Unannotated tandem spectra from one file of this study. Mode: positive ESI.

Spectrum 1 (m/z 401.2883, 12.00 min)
135.0503:8 189.0595:13 235.1516:7 401.2857:27 401.2920:100

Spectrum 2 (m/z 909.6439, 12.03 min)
98.9814:13 104.9974:13 105.0671:31 105.0687:19 105.0719:100 105.0735:23 106.0738:15 133.0870:14 133.0888:19 134.0860:28 135.1182:16 140.9083:12 159.0850:18 177.1147:14 177.1168:18 579.1245:8 683.4217:18 737.4565:8 749.6252:12 793.5337:12 851.4627:13 872.5262:16 892.5435:11 907.4389:13 907.5817:14 909.6395:16 909.6490:65 909.6538:39

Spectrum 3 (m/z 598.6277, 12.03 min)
268.3015:5 506.5701:2 596.6187:2 598.6275:75 598.6314:100 598.6353:46

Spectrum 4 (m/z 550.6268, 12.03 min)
549.6158:2 550.5832:5 550.6240:48 550.6277:94 550.6314:47 550.6351:100 550.6388:31 550.6611:2 550.7018:4 550.8502:3

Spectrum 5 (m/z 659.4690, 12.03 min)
95.0853:36 101.0613:23 181.1288:42 189.1181:35 383.2127:23 385.2230:26 388.2062:44 455.3389:17 509.4337:22 582.4683:42 591.3808:38 626.4371:30 639.4413:19 645.4495:27 659.4720:47 659.4761:100

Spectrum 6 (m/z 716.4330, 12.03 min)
105.0703:52 105.0719:81 105.0735:30 106.0754:26 106.0786:24 113.0600:16 121.0675:18 131.0873:16 133.0870:21 133.0888:62 147.0842:23 161.0844:26 177.1147:20 225.1266:19 225.1314:16 356.2170:27 373.2187:21 435.9316:28 481.7952:15 576.0255:25 699.4108:15 699.4150:38 699.4192:17 714.4525:15 714.4862:26 716.4306:80 716.4348:47 716.4433:100

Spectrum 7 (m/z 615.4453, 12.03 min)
111.0460:7 129.0723:8 130.1590:6 133.0888:8 177.1147:8 183.0672:7 186.0578:8 223.1677:8 227.0822:14 243.1375:7 266.1729:7 355.2156:7 358.3437:6 360.1768:8 447.0914:7 453.3616:6 455.3490:12 484.3724:7 511.3651:8 515.4255:7 549.3713:6 581.4124:5 596.4913:6 597.4604:6 613.4335:7 615.4429:43 615.4468:100 615.4508:36

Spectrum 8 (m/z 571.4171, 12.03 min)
95.0868:7 95.0884:7 97.1006:6 101.0597:8 109.1028:7 109.1045:5 111.1176:8 113.0600:4 125.0962:7 142.1246:5 145.1016:3 171.1013:8 227.1299:7 313.1634:6 383.3148:9 397.3007:7 455.3456:5 456.3477:1 456.3510:2 469.3548:1 491.4127:4 515.4542:5 553.4123:17 553.4160:5 553.4235:4 571.4115:13 571.4153:26 571.4191:100

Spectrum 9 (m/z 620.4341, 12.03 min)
121.0675:47 133.0870:16 217.1233:66 233.1228:21 234.2002:34 447.2652:16 470.3516:37 475.3204:28 533.3884:50 542.2865:28 543.3248:39 558.0055:24 561.3477:46 575.3506:39 583.3306:47 603.4081:34 603.4198:17 604.4178:27 604.4295:25 618.3513:64 618.4456:26 618.5596:13 620.4357:100

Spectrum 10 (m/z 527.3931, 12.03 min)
102.0934:13 121.0693:20 123.1192:15 130.1590:15 130.1608:83 130.1626:31 130.8920:10 131.1633:13 146.1371:12 176.1066:6 298.2035:7 339.2943:28 384.3240:12 413.2701:14 433.3289:10 443.1373:6 451.4055:24 457.3272:18 466.4288:7 489.4355:10 493.3869:8 494.3983:11 508.7491:5 525.4184:2 527.3871:85 527.3907:32 527.3944:100 527.3980:92

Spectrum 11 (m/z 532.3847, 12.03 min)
107.0869:27 121.0658:51 121.0693:43 147.0804:19 151.1034:16 221.1374:18 309.1911:23 345.2113:18 362.2491:20 399.2812:17 403.2381:22 415.1097:20 436.3771:30 452.3998:17 472.0942:17 497.3507:25 513.3467:16 514.3461:20 515.3537:18 515.3573:48 515.3609:79 515.3645:17 516.3623:18 516.3694:16 532.3779:20 532.3853:25 532.3889:100 532.3925:21

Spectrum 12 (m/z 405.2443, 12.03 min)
105.0703:4 119.0865:18 119.0882:31 119.0900:8 130.0815:6 132.0844:6 149.0282:5 167.0881:6 180.0967:6 196.1141:4 196.1163:3 196.1208:6 197.1157:4 197.1201:4 305.1613:5 389.9612:1 390.2233:32 390.2264:62 390.2296:11 390.2327:15 391.2260:6 391.2291:7 391.2323:6 392.2269:4 392.2331:2 405.2461:100 405.2492:71

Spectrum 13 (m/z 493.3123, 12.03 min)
124.1137:8 141.0866:7 179.9928:5 186.9836:4 245.1795:5 323.1270:5 427.1961:8 434.0991:5 478.2741:4 493.3132:58 493.3167:100

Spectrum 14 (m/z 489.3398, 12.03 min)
131.0892:7 272.1591:9 307.2657:10 356.1275:8 429.1940:4 430.1931:3 433.2237:6 437.2590:8 445.1322:6 467.1390:5 473.2142:6 487.3575:4 489.3341:25 489.3376:37 489.3411:100 489.3446:50

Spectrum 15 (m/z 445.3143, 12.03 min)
98.9846:9 100.1135:6 139.1132:6 179.0696:8 329.1743:1 384.1877:2 429.2497:5 445.3189:100

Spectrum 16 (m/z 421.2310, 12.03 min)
313.1997:7 321.1501:4 387.1670:6 405.2874:6 405.3129:10 421.2366:100

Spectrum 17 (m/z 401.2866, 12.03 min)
116.0537:12 123.0210:6 133.9836:4 169.0528:5 199.0818:5 200.0350:1 299.1648:12 299.1730:11 300.1688:6 318.1130:1 359.0770:6 401.2825:14 401.2857:37 401.2889:100 401.2920:77

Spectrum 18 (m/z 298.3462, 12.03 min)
116.1422:11 135.0099:1 151.1500:6 186.2259:25 200.2407:7 239.2427:4 298.3454:36 298.3481:100

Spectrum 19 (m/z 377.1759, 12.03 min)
130.0328:74 185.0804:49 187.0204:88 377.1796:100

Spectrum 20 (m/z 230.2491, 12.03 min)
212.2379:5 212.2402:4 213.0882:2 213.2428:1 214.2455:5 230.2509:100

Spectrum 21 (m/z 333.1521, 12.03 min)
270.8676:69 274.8012:74 275.1156:100

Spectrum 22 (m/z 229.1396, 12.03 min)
100.1135:9 141.0734:3 229.1396:32 229.1420:100

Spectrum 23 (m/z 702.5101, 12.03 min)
95.0837:44 97.1038:89 125.0980:32 157.0882:100 171.1034:62 172.1095:43 175.1015:48 213.1159:54 227.1418:40 241.1113:44 383.2096:71 384.2094:37 401.2129:68 401.2224:69 402.2201:32 411.2295:39 497.3895:89 499.3757:42 511.4080:34 514.4142:33 667.4704:35 667.4786:94 668.4874:62 685.4929:66 686.4987:41 702.5195:100

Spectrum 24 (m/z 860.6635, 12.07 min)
97.1006:8 111.1192:18 114.8972:4 117.0928:13 117.0962:12 118.0953:13 131.0729:11 133.0870:22 133.0961:23 134.0915:14 155.1138:16 177.1084:6 177.1147:16 177.1168:13 200.2407:19 200.2452:12 654.4738:2 741.3152:2 761.5837:5 858.5510:10 858.5880:12 860.6544:19 860.6591:50 860.6637:100 860.6730:79

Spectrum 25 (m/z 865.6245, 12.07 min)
111.1192:17 133.0378:7 133.0870:9 133.1034:12 822.3791:11 825.4500:14 829.5776:16 848.3024:3 863.3222:8 863.6890:8 863.7030:11 865.6174:47 865.6268:72 865.6314:100

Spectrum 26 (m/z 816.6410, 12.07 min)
97.1022:11 113.1339:11 113.1356:6 114.1363:5 115.0752:6 117.0928:13 117.0979:7 127.1496:14 133.0851:10 133.0870:29 133.0888:42 133.0906:10 134.0915:11 134.0934:6 135.0925:8 141.1635:7 177.1147:24 177.1189:10 177.1231:5 179.1225:6 221.1374:6 799.6038:7 800.6274:5 816.6293:13 816.6384:92 816.6429:36 816.6474:100 816.6519:20

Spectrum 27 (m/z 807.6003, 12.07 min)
199.1331:97 199.1376:100 755.4601:88 805.5401:44 807.5911:85

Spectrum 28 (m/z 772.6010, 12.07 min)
97.0991:16 97.1006:13 97.1131:14 99.1183:29 100.0787:13 100.1230:30 103.0761:14 111.1192:18 111.1209:20 115.0769:15 117.0928:14 117.0945:13 133.0870:32 133.0888:62 133.0906:40 133.0924:27 134.0915:16 137.1316:21 141.1654:15 163.1125:20 175.0973:19 177.1168:23 227.1251:20 256.2307:17 401.2097:18 772.6000:30 772.6044:57 772.6088:100

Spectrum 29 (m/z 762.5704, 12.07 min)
95.0868:20 109.0649:18 109.1028:8 121.0675:16 133.0651:6 137.0964:11 199.1331:41 199.1376:50 200.1379:40 309.2856:9 644.4742:17 667.4704:12 760.5723:11 760.6508:7 762.5696:100 762.5784:58

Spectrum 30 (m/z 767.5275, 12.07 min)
201.0869:1 499.0826:9 767.5306:100

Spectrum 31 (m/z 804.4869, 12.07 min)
103.0569:15 105.0687:13 105.0703:100 105.0735:55 105.0752:42 111.0809:18 121.0693:11 129.0562:12 133.0870:24 133.0888:38 133.0906:24 134.0879:15 147.0823:17 201.1138:14 209.1253:13 225.1290:12 226.0974:11 226.1331:15 253.1590:15 636.4558:10 748.2542:10 787.4468:11 787.4645:11 788.4626:11 804.4820:32 804.4865:92 804.4909:38 804.4954:86

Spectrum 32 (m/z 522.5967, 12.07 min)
95.0868:7 522.5933:15 522.6005:100 522.6041:66

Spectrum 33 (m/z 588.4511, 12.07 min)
95.0853:21 97.1006:78 97.1038:46 107.0869:45 109.1045:11 125.0998:50 127.0159:13 171.1034:34 227.1299:49 228.1408:12 313.2333:11 315.1829:88 343.2118:14 345.2054:21 383.3178:100 384.3271:15 399.2749:12 455.3423:19 483.3678:61 483.3748:53 484.3689:20 553.4160:36 586.4453:17

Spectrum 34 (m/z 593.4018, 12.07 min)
95.0853:9 95.0884:3 97.1053:4 111.0793:4 125.0998:4 133.0870:2 171.1054:3 211.0998:2 310.2868:2 476.3235:1 505.3757:1 520.4785:1 533.3811:1 535.3976:1 554.3347:3 591.3846:3 591.3885:1 591.3961:1 591.4000:5 593.3962:13 593.4000:48 593.4039:100 593.4077:70

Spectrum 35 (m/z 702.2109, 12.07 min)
147.0689:4 148.0690:5 149.0455:6 207.0350:5 223.0685:14 297.0857:12 298.0862:7 315.0959:7 355.0726:13 356.0768:5 371.1061:100 372.1022:19 372.1083:23 373.1027:13 373.1088:6 389.1128:4 429.0893:24 430.0981:8 445.1222:60 446.1230:22 446.1296:8 447.1248:11 667.1765:4 702.2095:6

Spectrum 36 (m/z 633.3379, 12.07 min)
112.0892:17 133.0870:22 147.1053:20 158.0820:16 171.0641:7 173.0977:26 219.1398:24 347.2108:25 415.2353:15 444.2691:5 453.0185:27 484.2993:3 489.0440:29 493.2921:25 509.8261:24 553.9998:3 577.3879:14 592.3650:29 599.3005:15 600.3997:7 603.3538:15 633.3301:29 633.3341:58 633.3381:45 633.3420:100 633.3460:47

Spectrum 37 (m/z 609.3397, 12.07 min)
264.1709:3 299.0692:3 383.1725:4 534.3085:1 607.3975:2 607.5883:1 609.3386:59 609.3424:100 609.3463:13

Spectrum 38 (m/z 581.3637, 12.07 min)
105.0735:8 142.9396:8 217.0790:12 219.0626:5 225.0484:11 225.0674:8 269.1590:9 281.8241:11 371.1670:5 383.1725:7 415.2868:7 467.2141:8 496.3504:8 501.0863:9 515.0775:8 529.1487:10 529.2250:5 529.3596:7 539.1667:4 545.1496:7 567.3240:11 579.3566:4 581.3590:20 581.3628:42 581.3666:43 581.3704:100

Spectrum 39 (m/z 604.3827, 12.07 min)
121.0675:37 163.0761:38 164.0806:10 177.1294:59 178.1319:34 189.0964:9 199.0974:11 207.1009:22 207.1055:30 263.1676:100 264.1657:8 264.1709:20 381.3002:8 436.1626:10 475.2308:21 475.2377:37 476.2407:28 531.2993:14 540.9883:10 589.3688:9 604.3868:95

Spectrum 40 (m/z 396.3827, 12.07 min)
95.0853:2 96.0895:8 97.1038:16 138.1309:10 158.1575:18 200.2407:8 357.1511:7 357.1631:11 359.3705:8 361.2453:7 377.3822:5 396.3815:44 396.3846:85 396.3878:100

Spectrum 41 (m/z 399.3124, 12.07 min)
198.9503:4 271.1642:30 305.2469:20 357.1541:19 363.3297:12 399.3065:58 399.3097:40 399.3128:100

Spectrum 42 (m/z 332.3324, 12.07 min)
119.0865:19 240.2680:14 240.2753:4 332.3356:100

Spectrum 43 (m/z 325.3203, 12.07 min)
282.2780:61 284.2940:64 308.3053:65 325.3208:84 325.3236:100

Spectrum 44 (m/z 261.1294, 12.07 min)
260.1232:5 261.0926:8 261.1284:31 261.1309:40 261.1335:100 261.1360:63 261.1386:44

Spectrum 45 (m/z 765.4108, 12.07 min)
102.0678:15 297.2954:14 429.1318:11 525.3605:10 548.0499:7 588.9929:13 589.2192:7 649.2610:11 707.1722:12 707.1848:6 707.1974:5 708.1642:14 708.1769:21 709.1402:7 709.1739:7 718.1870:10 731.1745:16 733.6207:25 763.1021:12 763.4339:8 765.4088:24 765.4131:45 765.4175:100 765.4219:39

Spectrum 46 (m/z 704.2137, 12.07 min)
147.0689:15 149.0475:15 223.0685:17 297.0857:15 298.0862:6 315.0959:5 355.0726:11 371.1061:100 372.1053:35 373.0996:18 373.1058:19 429.0893:17 430.0915:12 431.0851:6 445.1255:54 446.1230:29 447.1215:13 519.1418:6 702.2221:8

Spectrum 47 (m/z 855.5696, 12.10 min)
397.2408:55 577.4069:37 686.4822:62 688.5291:13 837.6076:37 853.5575:33 853.5806:48 853.6268:10 855.5624:33 855.5717:100 855.5762:47 855.5809:64

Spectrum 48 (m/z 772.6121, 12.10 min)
97.1022:4 97.1038:4 100.1230:5 111.1226:9 115.0752:3 117.0928:6 117.0945:15 127.1496:6 127.1531:6 131.0711:4 131.0747:5 133.0870:21 133.0888:59 133.0906:16 155.1807:3 177.1147:11 177.1210:5 178.1129:9 297.3227:3 341.3407:3 719.5428:6 727.4957:5 755.6165:3 772.6044:20 772.6088:38 772.6132:73 772.6175:100 772.6219:16

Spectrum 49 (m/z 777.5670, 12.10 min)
377.2318:4 598.4188:8 743.4767:7 762.6962:2 775.4753:8 777.5626:32 777.5670:47 777.5714:38 777.5758:100

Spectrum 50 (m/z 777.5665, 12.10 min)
175.0994:10 480.1975:9 520.3739:11 522.0623:9 549.3602:8 678.4979:8 695.4462:12 743.4508:10 743.4810:2 775.4181:2 775.5545:12 775.5589:5 777.5670:100 777.5758:39

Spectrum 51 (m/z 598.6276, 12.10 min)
268.3041:1 296.3344:1 505.1271:2 506.5878:1 507.5664:1 596.0283:1 598.6275:15 598.6314:100 598.6353:82

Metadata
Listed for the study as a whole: Penicillium atramentosum, Vibrio cholerae O1 biovar El Tor
MS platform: timsTOF fleX
Preparation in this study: LC-TIMS-MS/MS and MALDI-TIMS-qTOF imaging on a timsTOF fleX; samples at 1 mg/mL in methanol.
Method: timsTOF fleX
Project: TIMSCONVERT Raw Data LC-TIMS-MS/MS MALDI-TIMS-qTOF-DD MAALDI-TIMS-qTOF-IMS
